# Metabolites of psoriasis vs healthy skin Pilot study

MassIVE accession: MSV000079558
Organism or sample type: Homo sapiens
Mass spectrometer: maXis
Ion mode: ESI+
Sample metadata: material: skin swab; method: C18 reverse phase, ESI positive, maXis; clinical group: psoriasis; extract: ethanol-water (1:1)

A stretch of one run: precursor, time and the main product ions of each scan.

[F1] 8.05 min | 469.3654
89.0589 494
95.0855 476
123.1151 571
144.0777 482
185.1288 511
187.1465 963
213.1638 714
241.1405 458
243.1598 535
254.1997 434
296.7633 571
313.3024 910
340.2104 809
340.7132 541
357.3297 541
391.3387 719
409.3468 600
441.3202 434
461.3466 600
463.3256 999
463.8255 488
469.3704 719

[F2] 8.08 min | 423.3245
95.0870 407
103.0133 386
121.1007 579
123.1189 813
125.0617 407
143.0687 510
147.1169 413
163.1541 455
183.0555 372
186.1400 469
205.0344 400
207.1663 393
213.1577 455
215.1709 386
229.1609 462
229.1950 400
248.1990 455
248.2240 462
259.2040 999
325.2826 413
405.3503 407
423.3257 469

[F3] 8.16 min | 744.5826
90.9743 162
100.1164 162
115.1103 162
127.0392 188
129.0909 188
133.0842 165
148.0926 156
156.1812 188
159.1140 162
167.8211 203
177.1086 170
231.1242 156
265.1694 162
270.2174 235
298.7390 188
379.3415 215
451.3408 156
455.3492 156
458.2724 156
471.2664 156
727.3813 173
744.5770 999

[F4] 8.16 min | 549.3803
120.8449 258
126.0217 213
134.9656 201
135.0834 197
203.1373 188
224.1122 233
246.1362 201
264.1701 266
267.2745 246
283.2595 242
295.1489 209
330.2502 225
376.3966 651
449.2273 201
485.5805 242
494.3548 221
514.4000 242
531.3826 209
533.2907 209
547.3685 397
547.3846 192
549.3732 999

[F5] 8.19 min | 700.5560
89.0598 375
162.1348 355
169.0827 368
209.9538 368
219.1343 368
259.1407 342
261.1832 348
273.1860 375
285.0623 408
315.2440 394
337.0621 348
376.3002 348
397.3729 335
402.2302 361
467.0937 473
485.3831 440
537.3657 447
683.5411 427
697.4379 401
697.5245 348
698.5508 414
700.5565 999

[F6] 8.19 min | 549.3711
97.0961 309
125.0972 274
133.1059 214
167.0827 210
173.0975 214
186.9952 240
219.1167 244
236.1316 270
241.1897 261
293.2189 261
375.3213 240
376.4022 244
431.3214 219
491.3226 223
494.3192 261
510.3857 266
513.4083 214
530.3472 240
535.3951 219
542.8774 249
547.3927 489
549.3663 999

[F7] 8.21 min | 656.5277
133.0853 453
137.1289 489
140.0712 524
148.9162 439
173.0870 397
218.9225 397
219.1343 390
251.1736 489
275.1544 418
293.1780 446
313.0172 482
349.1581 418
389.0709 446
428.7318 460
438.3305 482
469.3434 539
639.4921 907
641.4548 446
653.1073 397
653.4695 765
654.7595 496
656.5296 999

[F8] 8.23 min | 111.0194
99.5104 376
100.5106 309
108.5172 602
109.5165 999

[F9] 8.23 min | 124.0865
123.0776 183
123.0949 129
123.9680 141
124.0344 124
124.0884 999

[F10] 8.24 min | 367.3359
81.0697 145
95.0889 149
96.0899 307
105.0694 142
109.1013 247
113.1309 138
119.0834 134
133.0990 185
135.1167 136
141.1693 142
147.1148 158
159.1192 189
161.1334 283
163.1667 147
184.0708 131
184.8916 238
191.1748 142
199.1477 225
219.2138 136
241.1972 169
256.2144 198
367.3363 999

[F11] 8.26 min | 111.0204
97.0139 999
108.8752 197

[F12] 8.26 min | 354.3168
85.0646 328
139.9885 148
141.1293 291
166.0232 63
178.9767 180
183.1388 259
188.1388 185
191.1749 222
213.1461 233
265.2536 307
267.1835 233
271.2412 243
272.7789 63
291.3260 69
313.2920 164
331.3043 565
331.8344 206
332.3090 243
343.7118 211
350.3183 227
351.2342 153
354.3145 999

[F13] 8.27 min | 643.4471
134.1078 430
147.1048 345
149.0910 351
178.1133 484
184.1113 351
199.1008 623
221.1135 369
235.1156 351
256.2082 418
270.1683 388
313.2812 412
315.0500 394
317.1729 999
325.1987 436
382.2898 363
435.3053 351
476.3249 381
483.3768 375
563.2842 400
641.4353 466
641.4719 581
643.4434 666

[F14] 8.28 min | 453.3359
95.0830 77
97.1137 106
121.1050 115
143.8462 100
145.1031 126
150.0586 110
161.1339 106
208.1430 142
222.8342 73
261.1799 86
294.1625 79
327.2870 73
339.2738 90
361.1764 97
393.9760 97
419.8012 84
425.8880 155
434.2238 82
434.3564 77
437.2240 88
451.3742 84
453.3319 999

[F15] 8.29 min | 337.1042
109.0972 264
191.1500 152
209.9768 34
238.1981 326
279.2652 370
317.0466 253
320.3364 247
337.1057 999

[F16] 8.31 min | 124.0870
95.0618 60
124.0864 999

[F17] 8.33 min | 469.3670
95.0870 490
104.9818 527
119.0877 759
121.1029 481
125.0994 518
137.1360 546
153.1304 462
167.1033 564
204.0733 481
204.1812 573
225.1759 888
227.1250 582
231.1756 536
335.2799 518
409.3481 500
419.7689 546
427.7570 527
449.8426 582
451.3195 472
451.3530 546
452.3506 472
467.3442 999

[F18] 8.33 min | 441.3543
95.0831 90
109.0661 117
147.1120 84
173.1316 81
191.1556 132
203.1995 81
239.1257 93
239.1718 97
241.2176 110
245.2232 77
290.9969 77
347.2812 84
360.3572 108
379.2717 81
406.1471 110
407.3178 88
408.8358 88
424.4481 86
436.4846 75
439.3343 97
439.4635 81
441.3563 999

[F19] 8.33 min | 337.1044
121.1029 150
127.1108 121
139.1078 227
142.0921 290
145.1008 188
151.0930 97
158.9886 145
206.1146 125
242.8443 198
284.2809 265
295.2069 290
319.2914 198
322.3143 256
335.1780 217
335.2508 183
337.1055 999

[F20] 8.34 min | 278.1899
117.0701 417
141.9760 226
149.0764 96
181.1106 335
188.9659 465
191.0814 253
205.0998 637
217.1407 226
233.1292 294
251.9083 274
258.2455 397
278.1885 999

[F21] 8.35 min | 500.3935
132.0642 310
143.0698 245
173.1522 240
191.1091 282
192.1055 301
195.1475 310
209.1173 467
210.1348 268
211.1197 347
227.1290 273
239.2482 240
293.1333 273
307.1636 268
321.3152 268
435.6577 342
465.3542 721
466.3811 407
483.3636 999
483.4326 273
484.3799 356
497.3773 259
498.3765 245

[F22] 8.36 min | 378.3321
93.0622 72
93.0776 136
184.8859 328
214.1336 400
224.1385 120
232.2130 264
257.0994 424
260.0916 304
261.1507 576
262.8690 519
274.7683 104
320.2755 272
332.8304 384
335.3193 296
335.7235 536
361.3324 480
363.3213 392
376.2263 480
376.2919 400
378.3285 999

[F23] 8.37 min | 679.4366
153.0884 44
158.0873 44
167.1057 51
184.0705 45
191.0784 64
221.1368 52
225.1189 51
239.1807 44
345.2556 52
387.2727 46
399.1974 45
401.2177 49
423.2008 107
610.4944 52
627.4933 48
643.4138 45
663.4583 48
671.9569 47
676.4713 63
677.4442 120
677.4858 134
679.4380 999

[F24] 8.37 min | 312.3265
97.1038 80
148.9913 57
149.0689 69
161.0379 57
165.1251 45
167.1751 47
199.1503 49
215.9527 19
233.2321 79
273.0543 47
292.9122 48
297.0812 45
310.3089 44
312.3260 999

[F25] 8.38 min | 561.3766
109.1053 426
125.0970 331
129.0590 477
133.0874 299
137.0613 433
155.0847 388
167.1057 369
183.1062 363
216.7773 471
219.1017 325
249.0417 401
250.1127 325
265.1107 369
290.1357 369
305.1304 452
340.9085 484
341.3087 305
479.1702 344
504.8492 395
559.3863 694
559.7777 560
561.3740 999

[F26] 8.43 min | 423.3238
86.0945 230
92.0583 234
109.1014 284
123.1152 223
134.1217 181
149.1348 177
196.8624 135
217.0412 196
231.2089 135
269.2934 230
295.2480 207
312.1984 181
323.2335 227
369.3528 127
377.2188 138
387.1718 181
387.3439 204
405.3944 165
407.3701 150
420.8531 192
421.2378 181
423.3219 999

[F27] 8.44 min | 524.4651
119.0834 85
198.0775 92
206.9974 92
221.1134 84
262.2543 108
263.2362 164
276.2537 81
280.2639 404
281.2670 124
281.3288 81
286.2367 372
286.2820 79
287.2424 102
362.1859 78
378.1342 86
379.0819 83
494.5358 93
506.4561 229
506.5008 135
507.4611 90
522.6029 106
524.4649 999

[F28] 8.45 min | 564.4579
133.1002 180
199.1674 150
211.1307 241
216.1517 160
263.1556 180
265.1563 170
268.2177 167
308.3010 160
312.2966 157
313.2810 167
329.2392 150
397.3827 134
403.0799 147
423.3647 154
490.3405 177
518.1760 147
523.2748 160
537.4256 134
561.7563 187
562.3643 137
562.4058 140
564.4555 999

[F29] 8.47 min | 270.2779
83.0813 135
111.1142 131
125.0971 133
181.0782 111
230.1487 126
253.1400 86
253.2919 135
270.2783 999

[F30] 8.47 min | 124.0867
97.0255 138
124.0858 999

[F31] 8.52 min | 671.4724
125.1009 389
136.9986 441
151.1149 383
200.8571 370
227.1259 681
252.2365 363
277.0737 363
307.1861 370
344.1873 376
353.3123 370
378.0646 363
397.2198 402
403.2077 383
415.2397 999
417.2250 402
442.3352 370
466.3765 422
627.4194 415
653.4584 629
668.4863 642
669.3065 370
671.4647 714

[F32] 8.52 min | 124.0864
83.0578 171
124.0858 999

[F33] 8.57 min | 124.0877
123.0756 136
123.1043 143
124.0854 999
124.1698 52
124.1919 45

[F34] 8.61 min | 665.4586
126.0753 367
133.0877 351
184.0251 271
205.1597 356
209.0822 282
211.0905 287
221.1521 377
229.2002 335
245.2296 287
282.0665 335
296.1951 292
319.1815 266
327.8451 271
369.2995 292
379.2061 282
384.3957 335
554.8800 313
599.4279 462
611.5179 271
632.9594 298
663.4786 999
665.4552 330

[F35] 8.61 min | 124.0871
79.0650 56
124.0872 999

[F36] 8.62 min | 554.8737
89.0599 227
144.0754 283
166.0909 272
177.1093 239
184.8891 224
199.0953 250
210.1125 515
267.1609 224
276.1449 220
286.2688 268
327.2946 250
417.2368 250
417.7352 220
418.2351 224
440.3227 216
484.4993 216
521.4126 235
543.3821 347
551.8906 332
552.4009 447
552.9111 254
554.8700 999

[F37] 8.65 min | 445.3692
93.0682 235
97.0668 260
99.0452 218
109.1056 218
126.0597 218
135.0766 214
145.1111 257
147.1218 235
159.1207 250
184.0709 303
185.1324 428
200.1507 407
219.1787 228
241.1976 321
249.9183 221
283.2363 371
301.2950 214
329.2540 243
381.3504 610
409.3430 628
427.3578 999
428.3589 578

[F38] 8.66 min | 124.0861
114.7863 72
124.0856 999

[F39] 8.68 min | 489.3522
180.0554 80
189.1026 80
205.1283 94
207.8765 78
210.1190 92
211.1286 82
233.1139 716
234.1182 121
251.1328 89
261.0356 92
312.8204 71
314.8278 78
336.8361 75
351.7113 81
352.8157 81
387.3243 75
426.7955 97
447.1946 73
453.3576 109
473.3299 77
487.3593 81
489.3544 999

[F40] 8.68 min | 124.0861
123.0732 115
123.0893 258
123.9659 146
124.0341 166
124.0871 999

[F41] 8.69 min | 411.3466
79.0544 61
81.0679 58
109.0661 96
149.0279 86
158.9987 61
173.1159 104
187.1612 61
189.0143 242
200.7727 80
215.1447 74
241.1868 62
276.2836 73
301.1424 110
302.1469 65
368.4326 88
369.1542 63
391.3724 66
392.2106 65
393.3369 70
394.3671 60
396.4068 63
411.3448 999

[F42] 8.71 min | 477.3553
81.0679 122
137.0707 159
158.9610 195
159.1189 147
193.0855 116
203.2420 186
249.2303 211
299.0447 110
311.2751 119
353.1890 116
355.8128 110
397.7811 122
405.3020 205
413.2610 180
421.2362 128
431.2299 162
443.3434 174
443.3810 150
444.3778 153
449.7665 110
475.3229 125
477.3515 999

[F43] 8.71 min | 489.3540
190.8726 204
196.1461 192
214.1542 192
233.1203 999
249.0645 542
250.0722 192
274.7984 236
305.1339 481
305.1674 253
321.1375 232
352.8192 200
361.1932 534
382.8121 257
397.8644 212
410.3524 188
414.2679 236
417.2484 290
418.2508 204
471.8101 200
473.3170 424
474.3136 232
489.3580 542

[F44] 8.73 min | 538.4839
97.1013 190
180.0740 203
236.2432 281
249.2196 295
251.2461 210
264.2691 996
266.2480 464
272.2078 193
292.2938 217
298.7355 247
309.2792 196
314.2685 457
390.8297 196
460.6841 196
495.3005 891
496.3042 254
497.3094 268
520.4623 427
520.5036 999
521.5061 298
536.3970 254
538.4843 813

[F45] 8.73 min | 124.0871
123.0908 148
124.0366 185
124.0878 999

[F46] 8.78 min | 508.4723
99.0451 599
117.0895 624
121.1007 541
137.0987 575
151.0783 566
167.1162 475
193.1231 491
234.2385 566
239.2241 491
252.8842 649
280.2601 558
282.2767 491
334.8105 508
335.9099 566
354.3408 483
408.7836 524
436.7007 658
465.3687 475
476.2814 475
490.4695 533
491.4609 500
508.4737 999

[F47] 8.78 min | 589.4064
118.0962 88
127.0347 96
189.0916 95
196.0320 91
233.1505 86
238.1215 81
250.0596 83
263.2564 93
293.2190 88
303.2675 98
314.2037 86
333.1585 108
363.1893 90
421.3372 85
427.3521 106
518.3436 105
530.3744 93
564.4170 83
574.5406 85
579.7581 85
587.4380 106
589.4112 999

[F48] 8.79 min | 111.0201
97.0096 999
98.0071 589
98.9580 393
100.0169 521
106.0170 546
109.0203 640
111.0221 632

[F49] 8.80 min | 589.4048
95.0869 53
97.0647 64
103.0778 80
111.0472 81
153.0565 62
163.0650 78
250.1412 64
261.1413 58
277.2161 53
289.1785 57
361.2028 56
418.2589 90
421.2035 68
425.3438 57
445.3757 58
505.6852 66
523.6976 58
530.3745 69
581.3889 64
587.4152 137
587.4311 208
589.4103 999

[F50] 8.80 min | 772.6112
94.0719 799
117.0915 715
151.0758 631
183.8981 726
211.1711 599
222.1491 610
233.1689 568
261.1478 873
262.1929 673
270.2465 599
279.6939 599
289.1413 662
391.2698 694
405.2059 694
427.1073 589
559.3932 662
596.4597 568
707.4509 589
754.5664 589
769.5176 999
769.5871 610
769.6063 810

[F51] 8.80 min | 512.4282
99.0426 787
109.0992 726
133.0679 686
139.0721 535
151.0752 615
157.0867 636
169.0982 626
179.1414 565
199.1673 545
221.1504 585
227.1908 686
233.1139 999
239.1645 696
242.9681 555
285.0219 555
302.1812 606
332.2326 737
344.9879 596
397.7295 636
425.7608 484
490.8246 585
510.4098 636

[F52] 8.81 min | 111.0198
88.0030 682
98.0051 573
100.0169 999
106.0457 122
109.0203 743

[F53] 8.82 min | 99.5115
90.5065 684
97.0099 958
98.0106 944
99.5125 999

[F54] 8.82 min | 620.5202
97.0647 190
130.0933 170
139.0398 170
183.1010 185
255.2066 223
290.7323 161
301.1868 199
305.2056 167
310.8333 155
321.1731 170
347.2184 214
397.3900 164
448.3131 164
453.3615 179
462.3623 190
505.3769 161
537.4393 164
545.3629 161
557.4156 226
617.4604 190
618.4313 390
620.5204 999

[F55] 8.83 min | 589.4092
163.1438 119
190.0166 96
260.1689 104
261.1446 128
262.2517 106
263.1628 104
295.2312 106
301.1730 122
307.7776 120
319.8669 96
333.1663 337
371.3457 106
393.3094 102
410.3580 96
474.3149 119
531.3914 96
545.4093 124
571.4472 104
579.5402 100
586.5208 117
587.4301 248
589.4092 999

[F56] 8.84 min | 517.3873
129.0571 137
147.1193 112
170.9752 137
184.8891 131
190.9112 99
205.1255 99
208.1346 115
217.0882 110
261.1472 667
262.1462 261
276.9515 117
305.1643 103
311.2403 105
316.8842 92
348.6721 172
352.9017 115
381.2917 128
418.2188 124
444.0515 144
515.3451 252
515.3784 280
517.3836 999

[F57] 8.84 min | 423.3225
87.9770 118
89.0580 154
97.0981 125
164.1510 209
173.9868 144
184.8891 101
207.1005 173
217.2053 132
219.2022 91
235.1126 101
253.1342 113
257.2754 79
265.1016 86
267.1609 101
281.1424 98
310.0490 91
313.1758 70
322.9430 89
355.8169 72
381.3887 70
416.2331 149
423.3230 999

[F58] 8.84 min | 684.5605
99.0531 598
109.1035 487
143.0773 529
162.9079 495
200.1385 495
207.1434 675
223.1580 478
233.1537 495
315.3113 546
333.2448 504
342.7691 470
389.1850 487
391.1759 580
522.4435 589
552.3494 675
555.9716 487
640.4083 512
667.5371 504
681.4704 999
681.8380 623
682.4805 521
684.5511 692

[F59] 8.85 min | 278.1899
80.9481 408
149.0231 475
178.0736 491
191.0870 416
193.1012 341
202.8513 383
219.0639 250
233.1264 400
233.1506 391
255.8488 350
278.1868 999

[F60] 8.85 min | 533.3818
127.0751 80
159.0790 86
168.0324 86
194.0886 83
250.1132 70
253.1595 82
266.9108 77
281.2757 94
293.2770 73
454.3996 69
455.3621 77
463.5135 79
468.7239 72
472.7913 97
501.2743 99
514.4182 69
530.3660 76
531.3580 126
531.3898 77
531.4323 79
531.7312 70
533.3804 999
